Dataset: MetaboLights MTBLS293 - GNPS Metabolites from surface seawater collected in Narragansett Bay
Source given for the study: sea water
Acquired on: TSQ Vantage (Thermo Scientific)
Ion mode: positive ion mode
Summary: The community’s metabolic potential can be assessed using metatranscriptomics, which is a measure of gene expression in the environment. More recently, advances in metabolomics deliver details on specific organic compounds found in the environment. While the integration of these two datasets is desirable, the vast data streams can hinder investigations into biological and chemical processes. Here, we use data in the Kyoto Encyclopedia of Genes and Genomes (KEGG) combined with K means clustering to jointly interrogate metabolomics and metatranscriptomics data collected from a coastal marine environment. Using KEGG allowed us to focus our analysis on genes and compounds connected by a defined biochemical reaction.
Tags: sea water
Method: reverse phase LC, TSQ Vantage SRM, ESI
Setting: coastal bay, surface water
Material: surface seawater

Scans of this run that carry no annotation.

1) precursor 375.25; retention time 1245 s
peakList <- data.frame(productMz = c(283.1676, 265.1339, 357.1872, 255.2899, 199.1064, 223.2392, 241.2599, 209.2106, 185.0157, 173.2094, 356.6560, 213.0987, 331.1123, 339.1591, 329.2636, 194.9362, 180.9657, 301.2537, 143.1091),
  y = c(1000, 443, 436, 113, 112, 96, 89, 62, 57, 56, 54, 45, 44, 42, 41, 38, 37, 33, 33))

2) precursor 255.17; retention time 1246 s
peakList <- data.frame(productMz = c(211.0710, 237.1370, 197.0875, 199.0937, 213.1514, 195.0872, 185.1017, 96.8715, 212.0918, 169.0973, 141.0380, 157.0527, 134.9380, 142.9241, 133.1135, 159.1687, 208.9969, 149.0638, 227.1893),
  y = c(1000, 406, 312, 277, 198, 121, 117, 91, 90, 63, 59, 44, 43, 41, 37, 36, 35, 33, 31))

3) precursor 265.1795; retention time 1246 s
peakList <- data.frame(productMz = c(247.1418, 229.1644, 149.0190, 136.9614, 181.0808, 123.0509, 163.1722, 219.1010, 211.2185, 177.1763, 201.1367, 209.2076, 97.0948, 165.1380, 223.1517, 135.1324, 237.0959),
  y = c(1000, 240, 191, 118, 100, 92, 85, 77, 64, 55, 55, 53, 46, 44, 42, 36, 32))

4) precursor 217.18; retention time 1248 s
peakList <- data.frame(productMz = c(198.9871, 185.1712, 157.0322, 111.1080, 175.0393, 171.0055, 189.0543, 128.9975, 204.9085, 105.0007, 161.0054, 181.0610, 133.0240, 196.2113, 175.8975, 155.0903, 127.1043, 143.0761, 73.0151, 135.1412, 125.0057),
  y = c(1000, 264, 225, 163, 155, 137, 115, 99, 87, 83, 72, 72, 67, 65, 59, 49, 45, 40, 34, 32, 31))

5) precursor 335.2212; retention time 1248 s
peakList <- data.frame(productMz = c(318.1187, 300.2238, 282.3247, 319.0033, 326.9105, 265.1790, 245.0776, 290.0713, 122.0836, 269.0889, 132.1211, 208.1270, 225.2393, 184.2173, 291.2393, 295.0200, 171.0888, 156.1354),
  y = c(1000, 637, 144, 91, 84, 70, 53, 45, 44, 43, 42, 41, 40, 38, 36, 36, 35, 35))

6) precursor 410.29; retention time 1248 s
peakList <- data.frame(productMz = c(347.1731, 391.7733, 374.0402, 369.3895, 285.1578, 375.3594, 388.1122, 368.8540, 246.1054, 364.3539, 305.8647, 313.0475, 381.6581, 374.7727, 333.1608, 368.0668, 328.4030, 311.1299, 357.1557, 349.1783, 157.1031, 350.4155, 304.0039, 387.2202, 372.1993, 329.1435, 334.9825, 393.1958, 256.1507, 386.6931, 187.1228, 276.2585, 249.0288, 197.1234, 352.2051, 185.1140),
  y = c(1000, 888, 746, 397, 390, 308, 293, 283, 243, 242, 241, 226, 224, 220, 212, 207, 205, 190, 176, 175, 167, 166, 162, 162, 154, 139, 138, 129, 110, 109, 104, 101, 99, 96, 86, 78))

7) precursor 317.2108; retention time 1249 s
peakList <- data.frame(productMz = c(299.1620, 281.1408, 263.1375, 229.0586, 253.1752, 271.1045, 205.0522, 203.0210, 185.0257, 171.1124, 189.0501, 139.1147, 215.1022, 198.9751, 247.2414, 211.1783, 239.1818, 197.1840),
  y = c(1000, 289, 114, 100, 70, 67, 62, 53, 49, 47, 47, 45, 45, 44, 43, 40, 40, 39))

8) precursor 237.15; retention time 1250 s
peakList <- data.frame(productMz = c(219.0549, 205.0384, 177.1469, 145.0721, 183.0194, 200.9786, 186.9560, 132.9245, 159.1509, 151.0482, 195.0647, 209.1456, 162.9909, 117.1397, 122.8977, 120.9769, 136.9416, 181.0555, 174.9091, 191.0857, 135.0613, 147.1140, 222.0577, 156.9166, 208.0488),
  y = c(1000, 503, 395, 298, 254, 247, 222, 140, 137, 103, 102, 92, 69, 59, 59, 53, 44, 42, 40, 40, 37, 34, 33, 32, 30))

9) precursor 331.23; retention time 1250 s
peakList <- data.frame(productMz = c(313.1688, 299.0834, 281.2881, 295.1641, 289.1742, 239.1221, 221.0523, 263.2111, 203.1072, 271.1443, 293.2941, 253.1558, 137.0603, 285.1850, 257.1440, 225.2367, 210.8591, 187.1839, 189.1046, 217.1862, 273.0787, 259.1238, 219.0556, 277.3414, 117.1072, 213.1804),
  y = c(1000, 696, 358, 236, 119, 88, 87, 80, 77, 76, 59, 53, 50, 48, 47, 45, 41, 38, 37, 37, 37, 36, 34, 33, 33, 30))

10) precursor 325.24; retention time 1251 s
peakList <- data.frame(productMz = c(251.0958, 155.0215, 269.1223, 307.1141, 268.1765, 233.2468, 223.2234, 289.1175, 215.1775, 197.0237, 205.2363, 265.1478, 148.9526, 141.1216, 167.1044, 120.9874, 108.9748),
  y = c(1000, 771, 591, 384, 166, 160, 133, 119, 117, 73, 64, 45, 43, 32, 31, 31, 30))

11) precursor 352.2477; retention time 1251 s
peakList <- data.frame(productMz = c(317.1745, 299.1823, 335.1716, 237.1286, 281.1509, 229.2005, 205.2254, 315.9319, 183.1286, 334.0973, 219.2263, 259.2718, 277.1573, 307.2715, 260.2104, 223.0603, 342.8209, 306.3262, 242.1348, 275.3231, 161.1203, 221.1959, 130.9770, 253.9546, 201.1627, 331.0605, 174.9186, 235.2516, 269.2286, 294.1872, 197.1744, 303.2952, 185.0775, 251.2876, 265.2148),
  y = c(1000, 860, 482, 295, 261, 229, 202, 201, 175, 173, 141, 122, 109, 95, 78, 71, 65, 61, 60, 51, 47, 47, 44, 44, 43, 38, 38, 38, 37, 37, 36, 35, 35, 33, 33))

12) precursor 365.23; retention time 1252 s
peakList <- data.frame(productMz = c(347.1760, 291.2398, 346.3346, 328.8669, 305.0216, 249.2051, 278.8134, 311.3835, 329.6968, 293.0161, 309.3123, 184.9040, 333.1326, 315.0198, 202.8340, 348.2853, 198.2240, 344.6508, 257.0374, 307.0860, 277.1928, 357.2306, 295.3495, 300.8344, 282.9125, 319.2148, 323.6542, 263.1566, 276.1737, 189.0757, 247.0398, 303.1290, 208.9215),
  y = c(1000, 510, 192, 163, 162, 133, 115, 92, 90, 85, 83, 82, 81, 74, 71, 64, 61, 59, 58, 55, 55, 52, 52, 49, 47, 45, 42, 36, 36, 35, 32, 31, 31))

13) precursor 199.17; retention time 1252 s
peakList <- data.frame(productMz = c(110.9793, 181.0540, 158.0290, 157.1341, 68.9023, 96.9530, 171.0488, 97.9972, 82.8785, 107.9442, 143.0374),
  y = c(1000, 163, 155, 94, 88, 46, 46, 42, 35, 31, 31))

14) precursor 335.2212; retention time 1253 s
peakList <- data.frame(productMz = c(317.0894, 299.1494, 281.1237, 289.1376, 253.1624, 263.2706, 261.0759, 271.1943, 237.0343, 215.2300, 239.2062, 223.0811, 197.0987),
  y = c(1000, 781, 230, 116, 75, 75, 38, 37, 36, 34, 32, 32, 32))

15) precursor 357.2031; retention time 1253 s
peakList <- data.frame(productMz = c(259.1176, 339.1347, 275.1504, 245.1520, 315.9973, 311.1312, 325.2841, 315.1761, 297.1096, 319.3634, 321.3659, 287.0937, 285.3254),
  y = c(1000, 453, 268, 249, 83, 51, 44, 36, 34, 34, 33, 32, 30))

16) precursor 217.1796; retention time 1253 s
peakList <- data.frame(productMz = c(199.9634, 176.8716, 112.0552, 190.0777, 167.9760, 182.2331, 186.1258, 174.8621, 121.9752),
  y = c(1000, 322, 163, 83, 77, 54, 45, 45, 31))

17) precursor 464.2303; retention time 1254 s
peakList <- data.frame(productMz = c(455.7441, 445.1974, 382.2000, 446.0073, 383.8377, 355.1682, 453.0317, 428.0902, 336.9771, 419.1096, 423.1799, 327.0518, 313.1253, 302.2549, 391.1730, 406.7095, 443.5141, 431.1010, 366.0527, 201.0499, 317.1895, 416.7953, 377.4023, 318.1609, 417.5075, 454.6850, 309.3180, 331.1695, 379.4210, 418.0573, 380.4450, 362.1590, 456.3371, 376.0947, 168.9943, 404.3406),
  y = c(1000, 970, 943, 627, 550, 536, 479, 426, 418, 405, 376, 370, 363, 362, 356, 352, 345, 333, 323, 282, 265, 261, 242, 213, 212, 210, 191, 189, 189, 180, 177, 173, 172, 168, 165, 158))

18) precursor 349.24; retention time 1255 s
peakList <- data.frame(productMz = c(275.1889, 331.1093, 317.1620, 299.1558, 281.1831, 313.2455, 257.1830, 263.0928, 219.0767, 295.0888, 303.0166, 271.0716, 229.1612),
  y = c(1000, 521, 178, 161, 126, 114, 78, 58, 39, 35, 35, 35, 35))

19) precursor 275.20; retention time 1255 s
peakList <- data.frame(productMz = c(257.1183, 239.1752, 173.0556, 229.0986, 215.0761, 183.0708, 159.0515, 147.1164, 161.1179, 197.0949, 169.0343, 211.0224, 145.0444, 157.1862, 187.1550, 275.2022, 201.1990, 170.9937, 133.0679, 104.9568, 213.1710, 130.9999, 181.1510, 119.0960, 219.2097, 135.0688, 167.9737, 175.0800, 193.1755, 179.0897, 191.1025, 233.1693, 243.0455, 142.8976, 231.1663, 151.0580),
  y = c(1000, 783, 364, 289, 266, 169, 143, 129, 123, 117, 108, 89, 84, 80, 76, 74, 73, 72, 65, 56, 55, 53, 49, 47, 47, 46, 44, 42, 41, 39, 37, 36, 35, 35, 33, 31))

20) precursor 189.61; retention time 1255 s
peakList <- data.frame(productMz = c(168.8609, 171.0578, 147.9718, 147.1243, 148.9378, 129.0490, 161.0925, 157.0053, 145.0344, 172.0784, 143.8344, 119.0858, 143.0457, 161.9874, 133.0826, 122.1193, 124.0317, 83.0161, 90.9550, 114.9498, 177.8333, 115.9969),
  y = c(1000, 846, 581, 433, 365, 266, 214, 200, 151, 120, 103, 82, 77, 76, 71, 59, 45, 42, 42, 36, 34, 31))

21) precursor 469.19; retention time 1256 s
peakList <- data.frame(productMz = c(371.2750, 423.2169, 389.1310, 433.1110, 431.2924, 451.2091, 395.0486, 301.2909, 352.9394, 278.9412, 307.1201, 409.2404, 450.5346, 404.9638, 387.4785, 432.2053, 273.2323, 289.3314, 363.3083, 143.0455, 351.9059, 266.9962, 151.0067, 328.7276, 383.1996, 413.1538, 440.3658, 256.9338, 171.0035, 214.8233, 297.0833, 285.1205, 342.7981, 242.2789, 221.1286, 386.2046),
  y = c(1000, 500, 400, 321, 258, 223, 215, 204, 152, 137, 129, 121, 112, 109, 105, 102, 87, 82, 80, 80, 76, 69, 68, 66, 64, 59, 54, 49, 44, 43, 39, 37, 35, 35, 32, 30))

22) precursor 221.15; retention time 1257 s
peakList <- data.frame(productMz = c(160.9728, 179.0735, 203.1230, 200.1570, 185.0452, 133.1144, 175.1454, 119.0624, 145.0981, 193.0812, 177.1326, 209.0529, 204.0566, 135.0170, 147.0566, 159.0998),
  y = c(1000, 214, 181, 170, 169, 166, 106, 84, 60, 51, 49, 38, 37, 35, 35, 30))

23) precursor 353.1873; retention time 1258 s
peakList <- data.frame(productMz = c(337.0063, 299.1287, 319.0875, 317.0832, 281.0273, 301.2644, 313.1018, 189.0988, 309.1268, 313.8769, 263.0328, 319.8900, 227.1959, 323.3427, 230.9744, 253.0649, 171.1868, 300.1886, 175.0499, 245.1761, 298.3173, 286.8351, 286.1032, 338.1653, 221.1499, 103.0032, 335.2505, 266.9342, 257.0802, 304.1867, 305.2476, 230.0626, 327.1174, 336.0909, 272.2842, 176.1550),
  y = c(1000, 823, 328, 271, 249, 198, 138, 127, 124, 114, 101, 90, 81, 73, 69, 58, 58, 58, 56, 56, 56, 56, 54, 53, 52, 52, 49, 49, 47, 47, 46, 46, 43, 43, 40, 40))

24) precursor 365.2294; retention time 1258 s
peakList <- data.frame(productMz = c(349.1854, 335.1421, 233.2135, 350.2854, 312.1603, 286.1759, 336.2268, 307.3692, 331.1498, 253.1028, 313.3609, 348.2751, 330.2658, 317.1144, 325.4033),
  y = c(1000, 158, 147, 133, 68, 61, 57, 54, 43, 43, 41, 40, 34, 33, 32))

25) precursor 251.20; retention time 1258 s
peakList <- data.frame(productMz = c(233.0885, 195.0309, 215.1429, 108.9334, 173.1757, 191.0153, 151.0112, 122.9933, 181.0348, 219.0721, 205.1718, 149.0628, 133.1438, 95.1078, 209.1540, 136.9616, 81.0261, 135.1101, 177.1411, 166.9768, 118.9229, 201.0718, 153.1170, 79.0294, 163.0812, 175.1187, 183.0960, 140.9004, 157.0386, 139.0168, 209.9848),
  y = c(1000, 562, 527, 253, 155, 147, 142, 128, 118, 107, 95, 92, 86, 82, 77, 73, 73, 72, 72, 72, 66, 64, 48, 41, 37, 35, 35, 34, 33, 31, 30))

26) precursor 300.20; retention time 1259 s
peakList <- data.frame(productMz = c(282.1139, 264.0734, 281.0918, 263.1266, 240.1752, 283.0018, 254.2735, 239.0208, 186.1601, 222.1318, 185.1098, 184.0399, 197.1787, 200.1452, 132.9650, 255.2347, 238.0237, 272.2464, 198.9707, 198.0923, 226.2221, 215.1386, 171.1553, 221.0347, 258.2097, 213.2141, 212.0986, 135.8309, 249.1169, 104.9368, 203.1306, 183.1117, 236.1972, 158.9978, 237.0126, 163.9537),
  y = c(1000, 302, 222, 150, 134, 126, 102, 92, 86, 83, 72, 71, 71, 70, 68, 59, 57, 56, 54, 54, 53, 50, 47, 46, 43, 42, 42, 41, 38, 38, 37, 36, 36, 35, 34, 33))

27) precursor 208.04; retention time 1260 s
peakList <- data.frame(productMz = c(187.1085, 166.9359, 190.1848, 189.0142, 191.0862, 173.0814, 150.8553, 148.9804, 193.0881, 195.0654, 166.1666, 137.9331, 180.1021, 126.9161, 151.9595, 122.0328, 187.8761, 140.0343),
  y = c(1000, 579, 273, 179, 155, 154, 136, 130, 129, 112, 100, 87, 84, 60, 56, 50, 39, 32))

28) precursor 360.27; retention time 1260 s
peakList <- data.frame(productMz = c(342.2795, 255.0199, 318.8904, 342.9842, 325.3778, 141.1615, 301.2608, 324.7998, 341.3938, 279.1825, 283.2449, 248.0915, 315.1292, 339.7517, 208.1434, 250.1013, 261.1855, 139.1488, 351.3649, 272.2586, 331.8691),
  y = c(1000, 705, 463, 276, 196, 167, 158, 110, 89, 69, 52, 52, 50, 44, 43, 42, 39, 34, 33, 32, 31))

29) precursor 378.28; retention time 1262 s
peakList <- data.frame(productMz = c(229.0748, 341.3002, 360.8180, 342.2742, 360.0564, 309.7396, 343.2083, 324.9785, 289.1189, 361.3816, 145.0229, 359.0566, 353.8051, 264.2339, 362.1537, 333.0905, 216.8659, 251.2194, 369.7170, 255.1072, 300.1691, 346.8921, 368.7231, 191.2294, 340.1902, 346.1201, 327.1185, 268.9855, 315.1909, 215.9707, 283.2552, 328.9163),
  y = c(1000, 542, 489, 326, 194, 154, 143, 134, 112, 105, 93, 85, 84, 78, 69, 65, 57, 55, 55, 54, 52, 49, 48, 47, 45, 43, 43, 35, 35, 34, 31, 30))

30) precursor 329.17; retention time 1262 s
peakList <- data.frame(productMz = c(311.2988, 297.2712, 237.0513, 255.0668, 279.1108, 296.7112, 220.8949, 181.1017, 161.1505, 240.9800, 185.1668, 128.9387, 269.0772, 251.1554, 273.2632, 261.1255, 231.1450, 293.2733, 259.0699, 131.0222, 246.8909, 174.8454, 263.0858, 147.1205, 100.8769, 162.9104, 301.2000, 283.1690, 199.0367, 149.1203, 201.1008, 189.0311, 245.1454, 157.0676, 257.0080, 136.8432),
  y = c(1000, 535, 356, 333, 319, 308, 294, 283, 274, 271, 271, 246, 190, 187, 177, 163, 151, 143, 142, 141, 138, 137, 137, 130, 128, 124, 123, 123, 114, 109, 100, 91, 87, 81, 78, 76))

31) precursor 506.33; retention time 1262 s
peakList <- data.frame(productMz = c(488.9761, 447.4099, 488.1041, 327.2044, 379.1165, 497.5555, 492.5446, 465.0525, 471.3667, 370.2631, 395.2978, 448.2054, 333.3316, 429.4178, 411.0704, 371.2436, 384.9135, 397.2086, 456.9141, 209.1226, 326.7042, 438.1190, 456.3652, 343.0269, 259.1115, 437.0485),
  y = c(1000, 625, 480, 318, 272, 191, 165, 149, 141, 141, 140, 130, 130, 115, 81, 78, 73, 65, 65, 61, 60, 50, 41, 40, 33, 31))

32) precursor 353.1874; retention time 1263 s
peakList <- data.frame(productMz = c(299.2169, 335.1507, 317.1428, 281.1255, 263.2930, 185.0711, 171.1396, 259.0938, 197.1356, 245.0321, 145.0224, 257.0156, 321.2767, 303.2437),
  y = c(1000, 728, 419, 262, 101, 50, 45, 42, 40, 33, 33, 33, 33, 32))

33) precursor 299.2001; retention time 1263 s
peakList <- data.frame(productMz = c(281.1799, 263.1553, 239.0911, 253.1825, 185.0080, 197.1380, 211.0936, 199.1157, 171.0652, 220.9987, 257.0452, 207.1466, 229.1863, 156.9913, 183.0622, 143.0306, 129.0293, 147.0584, 237.1494, 243.2074, 215.1341, 271.1168, 169.1210, 173.0834, 130.9865, 225.0842, 189.0685),
  y = c(1000, 425, 203, 164, 124, 111, 101, 99, 92, 87, 67, 60, 56, 55, 48, 47, 46, 45, 45, 42, 41, 40, 37, 33, 33, 32, 31))

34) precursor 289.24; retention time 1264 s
peakList <- data.frame(productMz = c(271.0629, 173.2171, 175.0627, 253.1847, 217.0993, 233.0747, 199.1161, 248.0595, 209.1246, 220.8640, 247.1256, 235.2790, 225.1489, 130.9926, 227.2883, 244.9884, 193.0908, 243.2854, 229.2488, 157.0855, 261.1457, 184.9985, 241.1886, 201.0545, 149.1009, 158.8835, 189.0990, 191.1097, 132.9967, 196.9440, 239.2860, 231.1949, 146.9298, 255.0452, 145.0686, 94.9965),
  y = c(1000, 250, 201, 198, 190, 163, 151, 140, 125, 125, 121, 120, 111, 109, 108, 97, 95, 95, 94, 88, 85, 82, 78, 77, 76, 71, 70, 70, 70, 63, 59, 53, 49, 49, 46, 46))

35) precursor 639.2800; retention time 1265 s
peakList <- data.frame(productMz = c(620.7938, 592.7598, 581.9450, 601.3958, 534.3456, 355.2315, 621.4905, 579.7452, 547.0778, 419.8636, 494.1606, 598.3799, 540.6972, 236.9138, 630.4429, 607.2084, 509.6928, 622.1193, 476.9667, 345.2500, 375.2500),
  y = c(1000, 668, 553, 305, 284, 236, 184, 160, 158, 156, 122, 114, 105, 105, 102, 100, 76, 71, 69, 36, 34))

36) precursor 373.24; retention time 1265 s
peakList <- data.frame(productMz = c(355.1135, 209.1069, 225.1685, 299.1400, 143.0732, 197.0892, 130.8681, 227.1031, 128.9288, 215.1981, 171.1487, 141.0468, 281.2234, 183.0351, 243.2571, 116.9207, 337.0221, 307.1989, 185.0530, 187.1173, 327.2991, 158.8842, 275.1920, 271.1819, 181.1037, 161.0894, 195.0653, 199.0756, 147.1624, 145.0184, 207.1203, 316.9806, 313.0721, 245.1792, 223.1672, 235.1928),
  y = c(1000, 471, 464, 406, 375, 292, 290, 289, 282, 278, 276, 274, 268, 258, 228, 217, 210, 167, 165, 165, 163, 158, 158, 149, 145, 138, 136, 121, 112, 106, 106, 105, 104, 100, 97, 97))

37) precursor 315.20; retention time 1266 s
peakList <- data.frame(productMz = c(297.0334, 279.2808, 241.0948, 251.1756, 207.1297, 273.2670, 259.0677, 269.3022, 306.7549, 306.0558, 237.0592, 261.2387, 271.0075, 184.8531, 213.0379, 199.2177, 203.2371, 159.1782, 312.6604, 167.1696),
  y = c(1000, 260, 257, 118, 85, 78, 76, 69, 64, 57, 57, 49, 47, 46, 40, 35, 35, 33, 33, 32))

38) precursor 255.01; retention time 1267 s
peakList <- data.frame(productMz = c(87.8636, 237.1378, 211.0042, 213.1644, 199.0614, 219.1833, 130.0765, 185.1605, 181.2128, 227.2002, 179.2203, 205.0321, 223.1899, 195.0201, 212.1086, 157.1495, 149.1532, 235.1661, 173.1747, 236.1760, 197.0521, 198.0633, 176.0162),
  y = c(1000, 803, 256, 131, 102, 80, 75, 70, 67, 60, 58, 57, 51, 41, 41, 40, 40, 39, 37, 37, 33, 31, 30))

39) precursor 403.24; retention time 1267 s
peakList <- data.frame(productMz = c(385.1378, 373.3702, 305.2089, 333.1384, 367.2298, 284.9078, 334.1514, 357.1212, 344.8987, 314.9332, 167.0710, 329.0825, 313.2381, 386.4052, 342.9602, 270.1626, 244.9874, 226.9345, 271.2916, 325.0103, 315.9514, 257.9066, 371.3739, 146.9519, 263.0489, 165.2019, 361.8602, 267.9679, 361.2215),
  y = c(1000, 940, 805, 777, 367, 242, 203, 200, 176, 164, 142, 142, 141, 138, 125, 113, 97, 96, 80, 79, 67, 62, 61, 60, 54, 47, 45, 43, 37))

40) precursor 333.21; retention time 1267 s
peakList <- data.frame(productMz = c(315.0614, 297.1666, 301.3126, 273.1898, 251.2314, 240.9930, 229.1306, 161.2066, 149.0536, 201.0201, 166.9988, 234.8939, 265.2545, 170.9868, 184.9932, 283.1492, 123.0474, 313.2004, 279.0361, 289.1127, 145.0787, 287.0613, 248.8478),
  y = c(1000, 218, 176, 158, 81, 75, 73, 68, 66, 60, 50, 46, 45, 45, 44, 43, 42, 38, 34, 33, 33, 33, 31))
